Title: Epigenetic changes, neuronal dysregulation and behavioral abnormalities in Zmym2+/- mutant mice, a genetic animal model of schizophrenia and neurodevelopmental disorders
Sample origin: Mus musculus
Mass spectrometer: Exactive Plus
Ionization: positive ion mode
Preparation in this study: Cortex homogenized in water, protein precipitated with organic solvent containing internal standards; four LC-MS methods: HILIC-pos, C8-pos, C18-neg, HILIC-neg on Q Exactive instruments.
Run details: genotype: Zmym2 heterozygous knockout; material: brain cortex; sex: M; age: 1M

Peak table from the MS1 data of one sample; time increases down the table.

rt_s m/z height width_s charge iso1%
817 438.912 8.9e4 62 - -
817 364.256 2.0e5 294 - -
817 262.981 1.1e5 77 - -
818 434.169 1.3e5 219 - -
818 332.948 1.9e5 104 - -
818 370.925 1.3e5 82 - -
818 414.951 9.7e4 65 - -
818 378.924 8.9e4 47 - -
818 312.058 1.6e5 95 - -
818 227.040 9.2e4 166 - -
818 936.895 1.2e5 7 1 62
819 346.964 2.0e5 86 - -
819 270.977 6.4e5 172 - -
819 228.933 1.2e5 85 - -
819 242.949 8.8e4 66 - -
819 414.270 7.7e4 125 - -
819 356.909 8.2e4 83 - -
819 287.081 8.0e4 187 - -
820 388.254 7.9e4 224 - -
820 941.851 7.3e4 8 1 82
821 284.993 1.7e5 128 - -
821 220.166 8.7e4 80 - -
823 288.922 2.6e5 119 - -
824 304.059 9.1e4 133 - -
824 236.084 7.3e4 18 - -
826 298.042 9.7e4 82 - -
827 308.986 7.3e4 106 - -
835 365.105 1.1e5 187 - -
837 331.994 8.1e4 29 - -
852 311.126 1.2e5 16 - -
852 277.922 9.6e4 12 - -
852 357.146 9.2e4 14 - -
854 362.899 1.1e5 11 - -
855 335.165 1.0e5 14 - -
856 349.181 8.7e4 14 - -
856 285.058 9.3e4 8 - -
857 280.102 1.8e5 10 - -
857 356.882 1.2e5 8 - -
858 460.293 8.3e4 15 - -
858 330.209 1.2e5 16 - -
859 344.226 1.4e5 18 - -
860 358.241 7.3e4 15 - -
860 468.389 8.0e4 17 - -
861 424.363 9.9e4 16 - -
861 380.337 8.1e4 14 - -
861 245.923 1.2e5 6 - -
862 643.527 1.2e5 5 1 45
862 263.934 9.3e4 6 - -
863 231.907 1.5e5 7 - -
863 313.911 9.1e4 8 - -
863 665.512 8.5e4 6 1 39
863 312.057 2.6e5 9 - -
863 310.936 2.0e5 7 - -
863 272.959 1.2e5 6 - -
863 299.895 7.4e4 8 - -
863 258.943 1.5e5 6 - -
863 375.881 8.1e4 6 - -
864 246.944 2.3e5 6 - -
864 256.964 1.4e5 6 - -
864 274.975 1.4e5 6 - -
864 344.875 2.1e5 6 1 9
864 282.905 1.7e5 7 - -
864 386.922 1.3e5 5 - -
864 242.949 6.9e5 6 1 6
864 358.891 3.7e5 6 1 8
864 298.042 2.2e5 10 1 15
864 412.863 8.8e4 5 - -
864 388.901 7.8e4 6 - -
864 246.206 7.2e4 37 1 24
864 260.959 2.9e5 6 1 6
864 402.917 9.2e4 5 - -
865 296.920 3.1e5 7 - -
865 372.907 2.8e5 6 - -
865 426.878 1.6e5 6 - -
865 488.849 1.4e5 5 - -
865 440.894 1.1e5 6 - -
865 474.833 8.8e4 5 - -
865 502.865 1.1e5 5 1 14
865 332.892 7.2e4 6 - -
865 252.045 2.5e5 16 1 13
866 246.906 7.6e4 8 - -
868 836.543 1.8e5 10 1 48
878 278.232 1.2e5 37 - -
894 236.066 8.2e4 9 - -
